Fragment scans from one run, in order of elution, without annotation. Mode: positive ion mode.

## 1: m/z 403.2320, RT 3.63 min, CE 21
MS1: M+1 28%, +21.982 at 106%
peak(54.9168, 945); peak(158.1351, 973); peak(214.8436, 1000); peak(250.7260, 914); peak(277.0239, 991)

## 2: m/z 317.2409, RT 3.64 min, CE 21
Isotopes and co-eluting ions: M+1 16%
peak(82.9770, 194); peak(85.0531, 178); peak(102.1277, 485); peak(135.8352, 161); peak(136.8858, 205); peak(144.1429, 202); peak(144.9315, 179); peak(202.0666, 172); peak(203.0856, 1000)

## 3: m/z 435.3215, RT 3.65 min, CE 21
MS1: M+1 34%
peak(98.9846, 493); peak(103.9074, 467); peak(130.0624, 559); peak(202.0666, 1000)

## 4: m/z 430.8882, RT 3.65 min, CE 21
peak(62.0614, 416); peak(98.9842, 1000); peak(164.0369, 407); peak(208.9532, 628); peak(212.0731, 383); peak(375.1925, 441); peak(378.0248, 444)

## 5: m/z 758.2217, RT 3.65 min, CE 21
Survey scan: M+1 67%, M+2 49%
peak(97.8805, 25); peak(149.0450, 67); peak(221.0842, 57); peak(225.0432, 29); peak(239.0950, 65); peak(281.0507, 139); peak(299.0617, 277); peak(341.0178, 60); peak(355.0695, 135); peak(359.0287, 128); peak(415.0361, 127); peak(429.0884, 109); peak(503.1058, 134); peak(758.2213, 1000)

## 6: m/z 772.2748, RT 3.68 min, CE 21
peak(153.1298, 466); peak(210.1082, 346); peak(210.1874, 343); peak(772.2734, 1000)

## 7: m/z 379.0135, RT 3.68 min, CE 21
peak(54.0564, 515); peak(234.0480, 536); peak(315.6636, 602); peak(336.3557, 546); peak(337.9741, 645); peak(379.0139, 1000)

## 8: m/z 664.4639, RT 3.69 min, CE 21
peak(76.0244, 226); peak(88.8932, 230); peak(135.0685, 215); peak(146.1081, 213); peak(227.8972, 223); peak(278.6998, 289); peak(289.9386, 225); peak(447.0084, 288); peak(664.4642, 1000)

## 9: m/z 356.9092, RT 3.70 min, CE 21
peak(136.0720, 127); peak(140.8542, 132); peak(182.0835, 146); peak(203.0853, 1000); peak(246.2450, 162); peak(333.2824, 157); peak(356.9073, 250)

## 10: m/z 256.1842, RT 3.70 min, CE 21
peak(194.0092, 142); peak(256.1843, 1000)

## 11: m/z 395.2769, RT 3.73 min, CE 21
peak(71.8958, 93); peak(144.8585, 105); peak(218.1790, 114); peak(395.2758, 1000)

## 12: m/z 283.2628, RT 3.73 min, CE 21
peak(65.0896, 123); peak(117.9728, 135); peak(189.0664, 134); peak(195.8988, 177); peak(203.0854, 1000); peak(283.2628, 385)

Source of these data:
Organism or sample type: Homo sapiens; human cytomegalovirus
MS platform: Thermo Orbitrap Exploris 240
Study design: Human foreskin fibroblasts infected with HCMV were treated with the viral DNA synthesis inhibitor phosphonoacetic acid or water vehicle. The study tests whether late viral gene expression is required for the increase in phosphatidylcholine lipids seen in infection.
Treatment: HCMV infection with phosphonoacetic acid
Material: cultured primary fibroblast cells
Method: positive mode, reversed phase C18
Time: 72 hours post infection
Strain: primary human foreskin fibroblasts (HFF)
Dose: 100 ug/mL
Study: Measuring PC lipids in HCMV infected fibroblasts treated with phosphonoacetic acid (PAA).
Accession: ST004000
